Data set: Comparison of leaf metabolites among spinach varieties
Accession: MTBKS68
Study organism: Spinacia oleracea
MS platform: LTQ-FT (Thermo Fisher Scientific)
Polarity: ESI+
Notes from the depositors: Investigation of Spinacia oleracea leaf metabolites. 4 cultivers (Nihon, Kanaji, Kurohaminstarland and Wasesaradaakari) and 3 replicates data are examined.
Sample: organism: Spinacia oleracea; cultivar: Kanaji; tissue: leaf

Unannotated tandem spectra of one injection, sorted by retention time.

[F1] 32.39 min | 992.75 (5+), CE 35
764.46 / 54
944.65 / 100
949.04 / 57
1064.52 / 65
1104.55 / 50
1105.19 / 91
1107.15 / 65
1145.09 / 81
1207.48 / 64
1274.89 / 49

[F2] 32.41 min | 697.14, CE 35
260.07 / 9
271.13 / 1
273.17 / 1
299.13 / 2
330.04 / 14
334.96 / 2
345.07 / 100
353.04 / 15

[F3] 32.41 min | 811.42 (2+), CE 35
666.20 / 13
679.92 / 15
680.53 / 45
723.05 / 13
728.02 / 7
736.80 / 100
737.54 / 21
788.58 / 20
1165.53 / 17
1222.55 / 8

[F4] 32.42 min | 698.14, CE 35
260.08 / 12
261.09 / 6
274.19 / 2
330.05 / 13
331.10 / 12
336.00 / 2
345.05 / 97
346.07 / 100
352.98 / 16
354.07 / 14

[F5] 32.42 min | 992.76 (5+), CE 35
765.09 / 60
820.74 / 50
878.27 / 32
905.85 / 61
949.24 / 81
1104.69 / 100
1107.10 / 43
1188.81 / 33
1236.38 / 42
1245.40 / 59

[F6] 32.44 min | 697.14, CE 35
260.16 / 9
271.15 / 1
273.17 / 1
299.11 / 2
330.12 / 13
335.10 / 2
345.10 / 100
353.09 / 15

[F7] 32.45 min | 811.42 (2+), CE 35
666.19 / 14
679.79 / 7
680.44 / 46
722.77 / 13
736.91 / 100
788.33 / 12
788.98 / 7
1066.56 / 8
1164.63 / 7
1165.54 / 13

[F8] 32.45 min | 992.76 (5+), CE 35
918.14 / 32
949.23 / 25
1048.05 / 36
1048.66 / 36
1104.70 / 100
1144.65 / 32
1187.73 / 27
1235.70 / 24
1274.06 / 46
1376.76 / 40

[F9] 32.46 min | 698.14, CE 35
260.09 / 8
261.15 / 8
271.03 / 3
330.09 / 14
331.12 / 11
335.07 / 2
345.08 / 86
346.08 / 100
352.98 / 17
354.10 / 14

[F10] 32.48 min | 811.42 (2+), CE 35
666.16 / 12
680.19 / 46
680.90 / 10
722.79 / 11
736.90 / 100
788.51 / 19
1066.50 / 7
1164.54 / 8
1165.49 / 15
1222.52 / 8

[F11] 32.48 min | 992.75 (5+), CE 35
700.18 / 40
821.21 / 63
945.31 / 49
1048.52 / 44
1104.84 / 100
1106.99 / 48
1139.65 / 39
1182.02 / 42
1236.21 / 49
1376.51 / 46

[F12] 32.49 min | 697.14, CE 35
260.05 / 9
271.18 / 1
273.11 / 2
299.01 / 2
330.11 / 14
335.07 / 2
345.05 / 100
353.10 / 15
516.38 / 2

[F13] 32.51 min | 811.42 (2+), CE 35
666.17 / 12
680.18 / 34
680.89 / 14
722.69 / 8
736.91 / 100
788.44 / 17
793.58 / 8
1165.50 / 14
1166.53 / 7
1222.61 / 7

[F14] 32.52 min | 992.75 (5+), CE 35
700.52 / 67
821.00 / 43
944.57 / 82
949.24 / 81
1048.59 / 63
1104.52 / 69
1105.36 / 61
1107.39 / 100
1189.06 / 41
1273.74 / 60

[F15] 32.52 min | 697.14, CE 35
260.13 / 11
262.40 / 1
271.25 / 2
299.15 / 4
329.12 / 1
330.17 / 14
335.06 / 3
345.04 / 100
353.00 / 17
516.43 / 2

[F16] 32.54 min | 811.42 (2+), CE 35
666.30 / 15
680.24 / 45
680.88 / 11
722.89 / 15
736.81 / 100
737.55 / 22
788.52 / 18
793.46 / 8
1165.54 / 16
1222.56 / 8

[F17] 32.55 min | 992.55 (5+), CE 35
700.51 / 25
764.41 / 27
821.08 / 27
949.22 / 34
1048.77 / 27
1105.16 / 100
1107.66 / 49
1144.93 / 28
1274.34 / 26
1376.72 / 48

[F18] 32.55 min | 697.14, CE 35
232.23 / 1
260.13 / 9
271.11 / 1
299.13 / 3
329.23 / 1
330.15 / 12
334.99 / 3
345.07 / 100
353.09 / 17
516.44 / 2

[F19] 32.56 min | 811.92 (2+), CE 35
666.73 / 17
680.17 / 31
680.95 / 49
723.39 / 17
736.65 / 38
737.46 / 100
788.93 / 28
794.45 / 8
1165.51 / 12
1166.54 / 17

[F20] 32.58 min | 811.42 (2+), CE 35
666.18 / 14
680.35 / 60
722.84 / 12
736.77 / 100
737.43 / 27
788.34 / 18
789.02 / 7
1066.55 / 8
1165.51 / 18
1222.56 / 8

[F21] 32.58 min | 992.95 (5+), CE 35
820.93 / 63
944.65 / 43
949.17 / 52
1048.04 / 55
1064.86 / 57
1104.79 / 100
1107.32 / 98
1188.84 / 44
1235.84 / 69
1376.66 / 50

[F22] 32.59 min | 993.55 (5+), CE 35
700.68 / 52
821.17 / 48
945.11 / 62
1048.39 / 77
1049.30 / 48
1104.83 / 100
1105.55 / 52
1107.44 / 47
1108.08 / 50
1274.80 / 65

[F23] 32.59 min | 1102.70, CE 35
485.31 / 12
486.27 / 24
633.28 / 10
647.54 / 30
648.42 / 21
665.27 / 87
666.22 / 100
971.37 / 13
1044.36 / 37
1084.50 / 51

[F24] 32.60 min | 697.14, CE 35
260.18 / 7
262.33 / 1
271.19 / 1
299.19 / 2
330.04 / 12
335.02 / 2
345.05 / 100
353.05 / 13
516.40 / 2

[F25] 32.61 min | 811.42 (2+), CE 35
666.22 / 15
679.78 / 9
680.44 / 53
722.93 / 14
736.72 / 100
737.39 / 31
788.56 / 20
793.73 / 13
1164.51 / 8
1165.54 / 17

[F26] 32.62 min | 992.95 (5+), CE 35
820.88 / 34
918.29 / 31
934.31 / 22
944.74 / 44
948.98 / 31
1048.21 / 34
1104.75 / 100
1107.38 / 54
1144.84 / 24
1273.81 / 35

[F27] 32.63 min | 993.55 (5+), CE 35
764.76 / 42
821.14 / 38
945.08 / 38
949.39 / 40
1048.39 / 67
1049.20 / 44
1105.35 / 100
1107.27 / 47
1108.02 / 43
1274.35 / 60

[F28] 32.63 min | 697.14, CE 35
260.08 / 7
262.35 / 2
273.10 / 1
299.12 / 2
317.04 / 1
330.04 / 13
334.99 / 3
345.10 / 100
353.05 / 13
516.29 / 4

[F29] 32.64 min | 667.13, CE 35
215.09 / 2
230.04 / 4
241.07 / 2
243.01 / 3
259.18 / 4
269.10 / 9
304.91 / 6
322.96 / 13
330.10 / 9
345.07 / 100

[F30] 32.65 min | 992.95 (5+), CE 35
700.56 / 100
764.36 / 80
949.25 / 75
1048.32 / 60
1104.67 / 88
1107.39 / 64
1207.59 / 51
1235.79 / 45
1273.83 / 47
1376.49 / 52

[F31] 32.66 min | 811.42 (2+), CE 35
666.12 / 10
679.93 / 15
680.54 / 38
722.77 / 10
736.91 / 100
788.49 / 19
793.62 / 10
1164.64 / 6
1165.51 / 12
1222.52 / 7

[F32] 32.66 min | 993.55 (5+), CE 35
764.67 / 37
935.04 / 29
945.17 / 32
949.30 / 38
1048.39 / 39
1105.47 / 100
1107.77 / 47
1236.70 / 31
1274.48 / 36
1377.07 / 37

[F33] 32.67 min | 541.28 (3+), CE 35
456.27 / 2
491.26 / 12
497.61 / 3
498.37 / 2
509.69 / 10
525.74 / 7
626.27 / 3
679.98 / 6
736.50 / 100
737.36 / 2

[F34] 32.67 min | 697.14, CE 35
260.17 / 6
262.30 / 2
270.96 / 1
273.15 / 2
299.15 / 2
330.03 / 13
335.03 / 2
345.02 / 100
352.99 / 13
516.47 / 3

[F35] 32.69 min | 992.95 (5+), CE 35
666.01 / 43
820.86 / 32
934.61 / 47
949.02 / 60
1048.57 / 57
1105.04 / 100
1107.45 / 40
1189.24 / 59
1235.72 / 37
1376.38 / 36

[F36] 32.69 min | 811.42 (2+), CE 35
666.37 / 18
680.21 / 62
680.96 / 15
722.74 / 13
736.77 / 100
737.48 / 36
788.47 / 27
793.96 / 10
1066.47 / 10
1165.52 / 19

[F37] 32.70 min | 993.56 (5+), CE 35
821.25 / 42
945.25 / 46
1048.40 / 61
1049.25 / 45
1104.96 / 100
1105.82 / 54
1107.92 / 59
1236.83 / 45
1274.81 / 53
1377.46 / 51

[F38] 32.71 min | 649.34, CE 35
195.22 / 32
317.31 / 32
434.24 / 30
438.22 / 30
477.69 / 100
521.33 / 30
567.72 / 28
603.02 / 37
605.22 / 42
631.14 / 54

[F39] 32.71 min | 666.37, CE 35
234.41 / 31
290.07 / 23
345.06 / 100
388.49 / 24
414.42 / 33
579.70 / 29
634.01 / 50
634.67 / 40
648.19 / 25
649.41 / 36

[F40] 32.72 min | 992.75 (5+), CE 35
700.47 / 40
821.03 / 50
944.87 / 34
1048.04 / 59
1104.84 / 100
1105.57 / 40
1107.67 / 63
1235.85 / 49
1274.39 / 44
1376.46 / 34

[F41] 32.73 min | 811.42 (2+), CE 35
666.23 / 17
680.43 / 51
722.90 / 16
736.88 / 100
788.52 / 17
793.50 / 9
1066.49 / 8
1164.51 / 5
1165.49 / 16
1222.51 / 6

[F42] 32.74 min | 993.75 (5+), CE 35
701.11 / 46
944.93 / 45
1048.44 / 54
1049.34 / 65
1104.89 / 66
1105.76 / 100
1107.19 / 54
1108.07 / 46
1377.01 / 48
1377.86 / 55

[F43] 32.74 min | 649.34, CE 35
224.98 / 21
296.41 / 21
345.08 / 100
393.44 / 22
520.70 / 41
543.22 / 25
597.69 / 21
599.18 / 59
605.46 / 28
631.68 / 24

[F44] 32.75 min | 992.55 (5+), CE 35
660.23 / 50
668.43 / 39
764.31 / 65
820.74 / 100
875.18 / 76
949.17 / 90
1104.62 / 77
1144.85 / 66
1376.36 / 62
1378.22 / 52

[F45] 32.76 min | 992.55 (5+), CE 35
911.96 / 74
944.59 / 72
955.79 / 69
1048.36 / 99
1104.52 / 100
1105.14 / 84
1107.21 / 58
1188.92 / 57
1207.38 / 62
1274.22 / 61

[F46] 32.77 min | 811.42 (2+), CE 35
666.26 / 14
680.18 / 42
680.88 / 14
722.73 / 9
736.92 / 100
788.46 / 13
793.64 / 9
1165.51 / 13
1166.55 / 6
1222.63 / 7

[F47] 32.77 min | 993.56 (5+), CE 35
764.70 / 42
945.04 / 52
1048.30 / 62
1049.27 / 62
1104.93 / 100
1105.80 / 78
1107.61 / 70
1236.99 / 53
1274.84 / 47
1377.26 / 57

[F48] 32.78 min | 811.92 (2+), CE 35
666.67 / 14
680.14 / 32
680.93 / 44
723.56 / 13
736.62 / 42
737.35 / 100
738.01 / 19
789.00 / 28
1165.48 / 12
1166.56 / 16

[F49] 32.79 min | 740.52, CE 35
599.45 / 100

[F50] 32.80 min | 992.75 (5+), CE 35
764.51 / 45
821.16 / 41
949.25 / 64
1048.63 / 48
1064.82 / 38
1104.81 / 100
1107.20 / 56
1235.99 / 49
1273.87 / 52
1376.57 / 43

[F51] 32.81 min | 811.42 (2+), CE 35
666.19 / 13
679.75 / 11
680.45 / 49
722.80 / 16
736.78 / 100
737.43 / 26
788.48 / 24
793.64 / 10
1164.57 / 8
1165.52 / 16

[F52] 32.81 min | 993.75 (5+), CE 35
764.74 / 52
821.12 / 48
945.47 / 76
1048.35 / 63
1049.06 / 63
1104.88 / 100
1105.81 / 96
1107.91 / 85
1236.82 / 54
1376.93 / 50

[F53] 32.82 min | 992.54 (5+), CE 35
700.26 / 9
721.25 / 54
756.07 / 88
837.62 / 50
948.97 / 24
1144.66 / 100

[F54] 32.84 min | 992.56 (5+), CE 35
764.27 / 30
764.97 / 43
821.12 / 45
944.81 / 34
1048.83 / 58
1104.84 / 100
1107.36 / 52
1145.00 / 31
1235.95 / 41
1274.02 / 35

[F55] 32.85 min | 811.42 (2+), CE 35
666.12 / 12
680.11 / 51
680.88 / 8
722.66 / 14
736.60 / 100
737.39 / 17
788.11 / 18
793.55 / 9
1164.58 / 13
1165.54 / 11

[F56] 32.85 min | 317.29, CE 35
109.29 / 2
251.23 / 4
263.32 / 7
264.33 / 3
269.43 / 3
280.30 / 26
281.30 / 72
298.29 / 39
299.30 / 100
302.13 / 3

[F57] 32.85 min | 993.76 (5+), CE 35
700.68 / 53
764.78 / 56
945.07 / 64
949.80 / 67
1048.88 / 73
1104.97 / 100
1105.83 / 93
1108.00 / 64
1274.87 / 64
1377.06 / 47

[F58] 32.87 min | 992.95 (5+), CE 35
700.49 / 39
756.06 / 34
764.61 / 52
892.59 / 34
1048.30 / 100
1104.51 / 85
1107.39 / 38
1144.92 / 61
1273.88 / 33
1376.45 / 50

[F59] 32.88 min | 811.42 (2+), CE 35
666.40 / 20
680.19 / 48
681.00 / 12
722.82 / 14
736.77 / 100
737.46 / 31
788.44 / 23
794.00 / 8
1164.54 / 8
1165.56 / 20

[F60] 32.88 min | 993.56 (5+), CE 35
700.27 / 36
764.66 / 52
944.85 / 42
949.37 / 40
1048.41 / 49
1049.29 / 48
1105.35 / 100
1107.78 / 49
1236.36 / 39
1274.33 / 59
